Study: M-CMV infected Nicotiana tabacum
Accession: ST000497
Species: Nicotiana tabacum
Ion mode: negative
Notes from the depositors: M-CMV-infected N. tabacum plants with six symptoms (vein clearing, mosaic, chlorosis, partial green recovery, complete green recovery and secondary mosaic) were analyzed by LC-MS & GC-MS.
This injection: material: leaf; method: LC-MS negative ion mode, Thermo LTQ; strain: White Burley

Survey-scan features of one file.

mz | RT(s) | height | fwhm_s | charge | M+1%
392.1 | 44 | 1.5e3 | 6 | - | -
484.8 | 44 | 1.5e3 | 5 | - | -
295.0 | 44 | 1.5e3 | 8 | - | -
490.2 | 44 | 1.4e3 | 4 | - | -
194.1 | 44 | 1.3e3 | 4 | - | -
196.2 | 44 | 1.3e3 | 6 | - | -
330.0 | 44 | 1.3e3 | 5 | - | -
352.0 | 44 | 1.2e3 | 5 | - | -
539.0 | 44 | 1.1e3 | 5 | - | -
442.9 | 44 | 1.1e3 | 4 | - | -
559.0 | 44 | 8.6e2 | 4 | - | -
109.1 | 44 | 6.7e2 | 6 | - | -
600.9 | 44 | 6.7e2 | 5 | - | -
354.1 | 44 | 4.0e3 | 4 | - | -
362.9 | 44 | 2.9e3 | 6 | - | -
361.7 | 44 | 2.4e3 | 2 | - | -
498.7 | 44 | 2.0e3 | 5 | - | -
422.1 | 44 | 1.5e3 | 6 | - | -
477.0 | 44 | 1.5e3 | 5 | - | -
492.0 | 44 | 1.4e3 | 5 | - | -
469.1 | 44 | 1.3e3 | 4 | - | -
314.0 | 44 | 1.2e3 | 5 | - | -
383.9 | 44 | 1.1e3 | 5 | - | -
535.8 | 44 | 1.1e3 | 4 | - | -
294.2 | 44 | 8.9e2 | 5 | - | -
256.4 | 45 | 4.7e3 | 6 | 1 | 26
98.2 | 45 | 2.4e3 | 6 | - | -
398.0 | 45 | 2.4e3 | 6 | - | -
300.0 | 45 | 2.2e3 | 5 | - | -
298.1 | 45 | 1.8e3 | 5 | - | -
492.6 | 45 | 1.7e3 | 6 | - | -
316.9 | 45 | 1.6e3 | 10 | - | -
494.8 | 45 | 1.6e3 | 5 | - | -
390.0 | 45 | 1.5e3 | 6 | - | -
418.9 | 45 | 1.3e3 | 6 | - | -
458.9 | 45 | 1.3e3 | 4 | - | -
456.5 | 45 | 1.2e3 | 4 | - | -
521.6 | 45 | 1.1e3 | 4 | - | -
560.1 | 45 | 1.1e3 | 2 | - | -
530.2 | 45 | 1.1e3 | 4 | - | -
594.0 | 45 | 9.2e2 | 3 | - | -
636.7 | 45 | 8.0e2 | 4 | - | -
623.8 | 45 | 7.5e2 | 3 | - | -
634.6 | 45 | 6.7e2 | 5 | - | -
699.1 | 45 | 5.5e2 | 3 | - | -
256.8 | 45 | 4.7e3 | 5 | - | -
461.0 | 45 | 2.6e3 | 4 | - | -
438.2 | 45 | 2.4e3 | 4 | - | -
536.7 | 45 | 2.3e3 | 2 | - | -
393.1 | 45 | 2.3e3 | 4 | - | -
277.9 | 45 | 2.2e3 | 9 | - | -
553.1 | 45 | 2.2e3 | 7 | - | -
492.9 | 45 | 2.1e3 | 3 | - | -
352.9 | 45 | 1.9e3 | 5 | - | -
462.0 | 45 | 1.9e3 | 3 | - | -
439.1 | 45 | 1.8e3 | 2 | - | -
219.9 | 45 | 1.8e3 | 5 | - | -
296.1 | 45 | 1.7e3 | 4 | - | -
512.9 | 45 | 1.6e3 | 3 | - | -
516.0 | 45 | 1.5e3 | 3 | - | -
313.0 | 45 | 1.4e3 | 6 | - | -
574.9 | 45 | 1.3e3 | 4 | - | -
429.0 | 45 | 9.6e2 | 5 | - | -
592.9 | 45 | 9.2e2 | 2 | - | -
531.1 | 45 | 9.0e2 | 5 | - | -
505.2 | 45 | 8.2e2 | 3 | - | -
685.5 | 45 | 7.7e2 | 3 | - | -
608.9 | 45 | 7.4e2 | 3 | - | -
504.0 | 45 | 7.2e2 | 2 | - | -
604.3 | 45 | 7.1e2 | 4 | - | -
561.6 | 45 | 6.8e2 | 2 | - | -
646.8 | 45 | 5.9e2 | 2 | - | -
616.2 | 45 | 5.5e2 | 3 | - | -
391.1 | 46 | 3.7e3 | 2 | - | -
334.9 | 46 | 3.5e3 | 3 | - | -
291.0 | 46 | 2.6e3 | 4 | - | -
323.0 | 46 | 2.3e3 | 3 | - | -
471.3 | 46 | 1.2e3 | 3 | - | -
424.1 | 46 | 1.2e3 | 3 | - | -
274.9 | 46 | 3.4e3 | 6 | - | -
316.1 | 46 | 2.3e3 | 3 | - | -
159.1 | 46 | 1.8e3 | 10 | - | -
329.1 | 46 | 1.1e3 | 8 | - | -
382.7 | 46 | 8.3e2 | 3 | - | -
466.2 | 46 | 5.9e2 | 5 | - | -
158.1 | 47 | 4.5e3 | 3 | - | -
177.0 | 47 | 3.3e3 | 16 | - | -
240.0 | 47 | 2.8e3 | 3 | - | -
537.0 | 47 | 7.9e2 | 4 | - | -
254.1 | 47 | 4.3e3 | 5 | - | -
132.2 | 47 | 2.9e3 | 6 | - | -
362.0 | 47 | 1.2e3 | 4 | - | -
462.5 | 47 | 1.1e3 | 2 | - | -
200.3 | 47 | 1.1e3 | 7 | - | -
414.3 | 47 | 9.8e2 | 2 | - | -
483.3 | 47 | 5.4e2 | 4 | - | -
274.2 | 48 | 2.0e3 | 8 | - | -
236.1 | 48 | 1.9e3 | 7 | - | -
237.8 | 48 | 1.1e3 | 14 | - | -
523.4 | 48 | 7.0e2 | 4 | - | -
188.1 | 48 | 2.9e3 | 3 | - | -
86.2 | 48 | 2.6e3 | 2 | - | -
312.7 | 48 | 1.4e3 | 4 | - | -
204.0 | 48 | 1.4e3 | 3 | - | -
291.8 | 48 | 8.0e2 | 3 | - | -
524.3 | 48 | 6.8e2 | 3 | - | -
354.3 | 49 | 7.9e2 | 3 | - | -
156.2 | 49 | 6.1e2 | 5 | - | -
280.6 | 49 | 9.7e2 | 9 | - | -
325.2 | 50 | 5.2e2 | 3 | - | -
251.9 | 51 | 9.3e2 | 15 | - | -
356.9 | 52 | 9.0e2 | 2 | - | -
349.0 | 52 | 5.5e2 | 3 | - | -
310.9 | 52 | 2.7e3 | 2 | 1 | 31
254.3 | 53 | 2.0e3 | 16 | - | -
370.2 | 53 | 6.3e2 | 3 | - | -
222.1 | 53 | 4.0e3 | 3 | - | -
260.0 | 53 | 3.1e3 | 3 | - | -
309.1 | 53 | 1.6e3 | 3 | - | -
142.1 | 53 | 6.9e2 | 8 | - | -
326.1 | 53 | 5.9e2 | 5 | - | -
304.0 | 54 | 2.5e3 | 3 | - | -
341.9 | 54 | 5.8e2 | 3 | - | -
178.2 | 54 | 3.6e3 | 6 | - | -
264.9 | 54 | 1.5e3 | 3 | - | -
302.7 | 55 | 5.6e2 | 6 | - | -
118.3 | 56 | 1.6e3 | 8 | - | -
329.1 | 56 | 4.2e3 | 3 | 1 | 17
234.1 | 56 | 1.1e3 | 3 | - | -
374.9 | 56 | 6.4e2 | 3 | - | -
86.4 | 57 | 8.3e2 | 5 | - | -
236.1 | 59 | 1.4e3 | 6 | - | -
382.2 | 59 | 6.3e2 | 3 | - | -
310.1 | 59 | 5.9e2 | 3 | - | -
359.1 | 60 | 5.8e2 | 3 | - | -
327.2 | 61 | 1.5e3 | 8 | 1 | 21
322.8 | 61 | 7.9e2 | 4 | - | -
253.4 | 61 | 7.6e2 | 5 | - | -
395.1 | 61 | 1.0e3 | 2 | 1 | 23
243.0 | 62 | 1.3e3 | 3 | - | -
305.0 | 62 | 2.7e3 | 2 | 1 | 18
393.2 | 63 | 6.8e2 | 5 | - | -
342.0 | 63 | 6.5e2 | 3 | - | -
172.1 | 63 | 2.2e3 | 4 | - | -
196.2 | 64 | 1.0e3 | 2 | - | -
403.0 | 64 | 8.3e2 | 6 | - | -
342.3 | 64 | 8.0e2 | 8 | - | -
341.1 | 64 | 5.9e2 | 10 | - | -
368.1 | 64 | 5.5e2 | 5 | - | -
402.7 | 64 | 2.9e3 | 2 | - | -
493.2 | 64 | 2.4e3 | 2 | 1 | 15
249.1 | 64 | 2.4e3 | 3 | - | -
417.1 | 64 | 1.9e3 | 2 | 1 | 29
235.0 | 64 | 1.7e3 | 3 | - | -
551.2 | 64 | 1.6e3 | 3 | 1 | 36
326.8 | 64 | 1.1e3 | 4 | - | -
268.1 | 64 | 9.1e2 | 4 | - | -
701.2 | 64 | 8.7e2 | 1 | 1 | 38
685.3 | 64 | 7.9e2 | 2 | 1 | 44
339.3 | 64 | 6.3e2 | 2 | - | -
204.1 | 64 | 5.9e2 | 3 | - | -
479.4 | 64 | 5.6e2 | 3 | 1 | 19
325.0 | 64 | 5.6e2 | 4 | - | -
359.1 | 65 | 3.0e3 | 2 | 1 | 22
302.9 | 65 | 2.9e3 | 1 | 1 | 20
268.2 | 65 | 2.8e3 | 5 | - | -
404.1 | 65 | 2.8e3 | 4 | - | -
312.1 | 65 | 1.7e3 | 5 | - | -
401.1 | 65 | 1.6e3 | 2 | - | -
308.1 | 65 | 1.5e3 | 2 | - | -
338.2 | 65 | 1.4e3 | 3 | - | -
459.1 | 65 | 1.4e3 | 2 | - | -
477.3 | 65 | 1.4e3 | 2 | 1 | 26
402.2 | 65 | 1.3e3 | 2 | - | -
358.3 | 65 | 1.3e3 | 2 | - | -
368.9 | 65 | 1.2e3 | 4 | - | -
567.2 | 65 | 1.1e3 | 3 | 1 | 17
285.0 | 65 | 7.5e2 | 3 | - | -
337.1 | 65 | 6.4e2 | 2 | - | -
252.2 | 65 | 6.2e2 | 4 | - | -
535.3 | 65 | 5.6e2 | 2 | - | -
669.3 | 65 | 5.3e2 | 3 | - | -
461.0 | 65 | 5.3e2 | 4 | - | -
429.3 | 65 | 5.2e2 | 3 | - | -
245.1 | 65 | 1.8e3 | 2 | - | -
368.6 | 65 | 1.2e3 | 4 | - | -
218.3 | 65 | 9.8e2 | 4 | - | -
202.1 | 65 | 9.8e2 | 3 | - | -
419.1 | 66 | 1.1e3 | 2 | - | -
437.1 | 66 | 9.9e2 | 3 | 1 | 18
373.2 | 66 | 9.5e2 | 3 | - | -
86.2 | 66 | 5.2e2 | 6 | - | -
279.0 | 67 | 4.0e3 | 4 | - | -
297.1 | 67 | 1.7e3 | 3 | - | -
234.4 | 68 | 5.9e2 | 5 | - | -
393.1 | 69 | 6.5e2 | 3 | - | -
176.3 | 69 | 5.2e2 | 8 | - | -
267.1 | 70 | 3.3e3 | 2 | - | -
404.2 | 70 | 3.1e3 | 4 | - | -
297.1 | 70 | 1.5e3 | 2 | - | -
260.9 | 70 | 1.3e3 | 5 | - | -
86.5 | 70 | 1.2e3 | 4 | - | -
156.2 | 70 | 9.5e2 | 4 | - | -
236.1 | 70 | 8.7e2 | 7 | - | -
300.3 | 70 | 5.4e2 | 2 | - | -
404.1 | 70 | 4.1e3 | 4 | - | -
303.0 | 70 | 1.2e3 | 4 | - | -
313.1 | 70 | 1.1e3 | 2 | - | -
330.1 | 70 | 9.0e2 | 2 | - | -
494.9 | 70 | 7.7e2 | 2 | 1 | 41
216.2 | 70 | 6.9e2 | 2 | - | -
465.2 | 70 | 5.9e2 | 2 | - | -
314.1 | 70 | 5.1e2 | 5 | - | -
281.1 | 71 | 2.7e3 | 2 | - | -
358.1 | 71 | 2.1e3 | 2 | 1 | 27
295.0 | 71 | 1.6e3 | 2 | - | -
301.9 | 71 | 1.2e3 | 2 | - | -
235.0 | 71 | 1.2e3 | 2 | - | -
514.1 | 71 | 1.2e3 | 3 | - | -
317.4 | 71 | 1.1e3 | 6 | - | -
437.1 | 71 | 1.0e3 | 2 | - | -
372.2 | 71 | 1.0e3 | 2 | - | -
331.0 | 71 | 9.3e2 | 3 | 1 | 18
445.1 | 71 | 8.7e2 | 4 | - | -
286.3 | 71 | 7.7e2 | 2 | - | -
259.1 | 71 | 6.1e2 | 6 | - | -
240.0 | 71 | 6.0e2 | 2 | - | -
542.7 | 71 | 6.0e2 | 3 | - | -
391.1 | 71 | 5.6e2 | 4 | - | -
394.2 | 71 | 5.2e2 | 3 | - | -
170.1 | 71 | 3.6e3 | 3 | - | -
244.4 | 71 | 6.2e2 | 7 | - | -
226.0 | 72 | 2.2e3 | 4 | - | -
327.0 | 72 | 8.1e2 | 4 | - | -
328.0 | 72 | 6.4e2 | 2 | - | -
329.8 | 73 | 1.1e3 | 3 | - | -
285.7 | 73 | 9.7e2 | 3 | - | -
299.9 | 73 | 5.9e2 | 3 | - | -
260.6 | 75 | 9.8e2 | 7 | - | -
380.1 | 75 | 6.3e2 | 3 | - | -
243.2 | 76 | 1.5e3 | 4 | - | -
296.1 | 76 | 6.2e2 | 6 | - | -
502.9 | 76 | 6.1e2 | 4 | - | -
317.1 | 76 | 6.1e2 | 3 | - | -
419.1 | 76 | 5.4e2 | 4 | - | -
437.1 | 76 | 6.7e2 | 5 | - | -
300.2 | 76 | 5.8e2 | 5 | - | -
459.0 | 77 | 2.5e3 | 3 | 1 | 17
279.4 | 77 | 9.0e2 | 8 | - | -
396.7 | 77 | 6.1e2 | 4 | - | -
360.1 | 77 | 9.2e2 | 2 | - | -
343.1 | 77 | 7.4e2 | 3 | - | -
217.0 | 78 | 1.1e3 | 3 | - | -
610.1 | 78 | 6.8e2 | 4 | - | -
208.0 | 78 | 5.6e2 | 7 | - | -
222.1 | 79 | 2.5e3 | 2 | - | -
86.3 | 79 | 8.6e2 | 4 | - | -
341.2 | 79 | 9.1e2 | 2 | - | -
361.2 | 80 | 2.5e3 | 3 | 1 | 21
285.2 | 80 | 2.5e3 | 2 | 1 | 20
142.1 | 80 | 1.8e3 | 2 | - | -
611.2 | 80 | 1.2e3 | 3 | 1 | 41
305.2 | 80 | 1.1e3 | 2 | - | -
260.8 | 80 | 5.4e2 | 4 | - | -
353.2 | 80 | 5.2e2 | 3 | - | -
421.2 | 80 | 5.1e2 | 4 | - | -
311.1 | 81 | 1.2e3 | 2 | 1 | 19
317.7 | 81 | 5.7e2 | 6 | - | -
405.1 | 81 | 1.8e3 | 2 | 1 | 15
470.2 | 81 | 7.0e2 | 2 | 1 | 49
137.0 | 82 | 3.9e3 | 3 | - | -
342.7 | 82 | 3.7e3 | 1 | - | -
234.1 | 82 | 2.1e3 | 2 | - | -
488.1 | 82 | 8.0e2 | 2 | 1 | 35
299.1 | 82 | 6.4e2 | 2 | - | -
261.2 | 82 | 5.2e2 | 4 | - | -
327.1 | 82 | 1.3e3 | 2 | - | -
399.1 | 82 | 1.2e3 | 2 | 1 | 35
265.1 | 82 | 6.3e2 | 9 | - | -
192.2 | 83 | 2.2e3 | 3 | - | -
423.3 | 83 | 8.6e2 | 3 | - | -
381.3 | 83 | 8.1e2 | 2 | - | -
335.2 | 83 | 5.9e2 | 2 | - | -
250.8 | 83 | 3.6e3 | 2 | - | -
294.5 | 83 | 2.6e3 | 3 | - | -
180.0 | 83 | 2.4e3 | 4 | - | -
205.1 | 83 | 2.3e3 | 3 | - | -
267.0 | 83 | 1.8e3 | 2 | - | -
309.1 | 83 | 1.3e3 | 3 | - | -
323.2 | 83 | 1.0e3 | 4 | - | -
264.2 | 83 | 8.9e2 | 3 | - | -
439.3 | 83 | 6.8e2 | 2 | - | -
497.5 | 83 | 6.6e2 | 3 | - | -
321.1 | 83 | 5.8e2 | 3 | - | -
513.3 | 83 | 5.3e2 | 2 | - | -
419.2 | 84 | 4.6e3 | 3 | 1 | 12
249.1 | 84 | 2.7e3 | 3 | - | -
250.2 | 84 | 1.7e3 | 9 | - | -
248.1 | 84 | 1.0e3 | 2 | - | -
337.2 | 84 | 8.0e2 | 7 | - | -
364.1 | 84 | 7.3e2 | 2 | - | -
216.2 | 84 | 6.0e2 | 2 | - | -
304.2 | 84 | 5.3e2 | 1 | - | -
324.4 | 84 | 5.6e2 | 3 | - | -
254.2 | 85 | 1.9e3 | 3 | - | -
293.1 | 85 | 1.2e3 | 4 | - | -
359.2 | 85 | 7.6e2 | 3 | - | -
727.3 | 85 | 7.4e2 | 3 | - | -
437.1 | 85 | 2.0e3 | 2 | 1 | 33
355.1 | 85 | 1.4e3 | 2 | - | -
633.2 | 85 | 6.5e2 | 3 | - | -
302.1 | 86 | 1.1e3 | 2 | - | -
336.8 | 86 | 1.1e3 | 3 | - | -
240.1 | 86 | 6.3e2 | 2 | - | -
258.9 | 86 | 6.1e2 | 7 | - | -
421.2 | 86 | 1.6e3 | 2 | 1 | 22
280.2 | 86 | 1.5e3 | 3 | - | -
300.0 | 86 | 1.0e3 | 4 | - | -
210.2 | 86 | 1.0e3 | 2 | - | -
514.3 | 86 | 6.2e2 | 4 | - | -
382.2 | 87 | 8.9e2 | 4 | - | -
459.8 | 87 | 1.5e3 | 1 | - | -
386.1 | 87 | 8.5e2 | 3 | - | -
340.2 | 87 | 6.5e2 | 2 | - | -
445.4 | 87 | 6.1e2 | 3 | - | -
343.2 | 88 | 5.3e2 | 4 | - | -
281.1 | 88 | 4.5e3 | 2 | - | -
216.1 | 88 | 3.2e3 | 2 | - | -
277.1 | 88 | 7.1e2 | 2 | - | -
267.1 | 89 | 1.7e3 | 4 | - | -
236.7 | 89 | 3.5e3 | 42 | - | -
154.1 | 89 | 1.4e3 | 2 | - | -
309.1 | 89 | 1.3e3 | 3 | 1 | 29
314.4 | 89 | 6.4e2 | 2 | - | -
278.1 | 89 | 6.1e2 | 4 | - | -
391.1 | 89 | 5.1e2 | 5 | - | -
500.2 | 90 | 1.5e3 | 2 | - | -
192.8 | 90 | 4.2e3 | 56 | - | -
293.1 | 90 | 2.6e3 | 2 | - | -
515.3 | 91 | 1.3e3 | 2 | 1 | 29
239.1 | 91 | 1.2e3 | 4 | - | -
160.2 | 91 | 7.8e2 | 5 | - | -
267.1 | 92 | 1.4e3 | 3 | - | -
444.2 | 92 | 6.6e2 | 5 | 1 | 43
330.1 | 92 | 6.2e2 | 4 | - | -
890.5 | 92 | 6.1e2 | 3 | - | -
308.2 | 92 | 5.8e2 | 8 | - | -
501.3 | 92 | 3.1e3 | 2 | 1 | 22
278.5 | 92 | 8.3e2 | 9 | - | -
378.1 | 92 | 5.7e2 | 6 | - | -
222.1 | 93 | 1.9e3 | 6 | - | -
351.1 | 93 | 7.5e2 | 9 | - | -
305.3 | 93 | 5.1e2 | 7 | - | -
359.2 | 93 | 2.2e3 | 3 | 1 | 25
343.2 | 93 | 1.7e3 | 2 | 1 | 30
382.2 | 93 | 1.3e3 | 4 | - | -
285.1 | 93 | 1.1e3 | 4 | - | -
270.2 | 93 | 6.7e2 | 2 | - | -
447.1 | 93 | 6.2e2 | 2 | - | -
389.0 | 93 | 5.0e2 | 3 | - | -
251.1 | 94 | 3.7e3 | 2 | - | -
727.2 | 94 | 3.2e3 | 2 | 1 | 34
254.5 | 94 | 2.0e3 | 41 | - | -
418.1 | 94 | 1.4e3 | 3 | - | -
371.0 | 94 | 1.0e3 | 2 | - | -
315.2 | 94 | 6.4e2 | 5 | - | -
726.3 | 94 | 5.7e2 | 3 | - | -
286.1 | 94 | 5.4e2 | 3 | - | -
363.0 | 94 | 5.2e2 | 2 | - | -
431.0 | 94 | 2.8e3 | 2 | 1 | 27
206.2 | 94 | 8.6e2 | 22 | - | -
469.0 | 94 | 7.2e2 | 2 | - | -
302.2 | 94 | 6.5e2 | 2 | - | -
374.9 | 95 | 9.0e2 | 2 | - | -
448.0 | 95 | 5.8e2 | 4 | - | -
206.9 | 95 | 4.2e3 | 2 | - | -
454.0 | 95 | 2.0e3 | 2 | - | -
328.0 | 95 | 1.6e3 | 2 | - | -
358.1 | 95 | 9.4e2 | 2 | - | -
196.0 | 95 | 8.2e2 | 4 | - | -
340.0 | 95 | 7.7e2 | 2 | - | -
565.0 | 95 | 6.3e2 | 3 | - | -
366.2 | 95 | 5.6e2 | 4 | - | -
635.2 | 95 | 5.3e2 | 3 | - | -
355.1 | 96 | 2.4e3 | 2 | 1 | 19
269.0 | 96 | 2.1e3 | 2 | - | -
203.9 | 96 | 1.8e3 | 2 | - | -
299.1 | 96 | 1.8e3 | 2 | - | -
316.4 | 96 | 6.8e2 | 5 | - | -
304.2 | 96 | 6.6e2 | 3 | - | -
827.2 | 96 | 6.3e2 | 2 | 1 | 48
349.2 | 96 | 5.6e2 | 3 | - | -
174.2 | 96 | 5.1e2 | 4 | - | -
170.0 | 96 | 2.7e3 | 2 | - | -
331.8 | 96 | 1.8e3 | 3 | - | -
233.1 | 96 | 1.4e3 | 6 | - | -
363.2 | 96 | 1.2e3 | 2 | 1 | 34
437.2 | 96 | 9.3e2 | 2 | 1 | 38
268.0 | 96 | 7.3e2 | 3 | - | -
260.4 | 96 | 5.1e2 | 5 | - | -
